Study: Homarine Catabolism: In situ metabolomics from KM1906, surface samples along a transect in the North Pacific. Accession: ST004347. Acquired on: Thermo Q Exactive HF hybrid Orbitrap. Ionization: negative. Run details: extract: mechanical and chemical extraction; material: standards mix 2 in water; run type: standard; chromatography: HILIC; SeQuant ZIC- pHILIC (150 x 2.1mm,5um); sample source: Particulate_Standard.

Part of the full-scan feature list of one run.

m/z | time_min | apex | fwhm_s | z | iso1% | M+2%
95.024 | 20.33 | 2.4e5 | 7 | - | - | -
66.009 | 20.33 | 2.3e5 | 4 | - | - | -
190.073 | 20.33 | 1.0e5 | 11 | - | - | -
164.939 | 20.33 | 8.5e4 | 33 | - | - | -
230.967 | 20.33 | 7.7e4 | 14 | - | - | -
140.046 | 20.33 | 7.5e4 | 9 | - | - | -
134.071 | 20.33 | 7.2e4 | 10 | - | - | -
96.056 | 20.33 | 6.9e4 | 6 | - | - | -
71.013 | 20.33 | 5.4e4 | 11 | - | - | -
123.922 | 20.33 | 4.6e4 | 8 | - | - | -
194.970 | 20.35 | 7.8e4 | 9 | - | - | -
63.961 | 20.35 | 5.4e4 | 20 | - | - | -
195.947 | 20.36 | 6.5e4 | 9 | - | - | -
211.946 | 20.36 | 5.5e4 | 5 | - | - | -
123.019 | 20.36 | 4.9e4 | 8 | - | - | -
134.986 | 20.38 | 4.9e4 | 12 | - | - | -
214.933 | 20.41 | 7.9e4 | 26 | - | - | -
116.019 | 20.41 | 5.6e4 | 13 | - | - | -
161.046 | 20.42 | 7.3e4 | 5 | - | - | -
162.066 | 20.45 | 1.7e5 | 5 | - | - | -
166.062 | 20.45 | 8.1e4 | 10 | - | - | -
110.043 | 20.45 | 6.9e4 | 5 | - | - | -
61.027 | 20.47 | 5.2e4 | 13 | - | - | -
102.027 | 20.48 | 6.2e4 | 11 | - | - | -
264.412 | 20.48 | 5.9e4 | 8 | - | - | -
258.922 | 20.50 | 6.4e4 | 9 | - | - | -
215.083 | 20.50 | 6.0e4 | 7 | - | - | -
212.132 | 20.53 | 8.6e4 | 15 | - | - | -
238.949 | 20.53 | 4.8e4 | 6 | - | - | -
263.912 | 20.54 | 6.5e4 | 4 | - | - | -
141.965 | 20.56 | 7.6e4 | 37 | - | - | -
183.945 | 20.56 | 6.7e4 | 13 | - | - | -
143.070 | 20.56 | 6.4e4 | 24 | - | - | -
162.967 | 20.56 | 5.6e4 | 8 | - | - | -
166.952 | 20.57 | 5.8e4 | 7 | - | - | -
117.928 | 20.57 | 5.3e4 | 16 | - | - | -
211.912 | 20.60 | 2.6e5 | 15 | - | - | -
193.973 | 20.60 | 8.5e4 | 131 | - | - | -
98.035 | 20.60 | 8.2e4 | 10 | - | - | -
109.941 | 20.60 | 8.0e4 | 99 | - | - | -
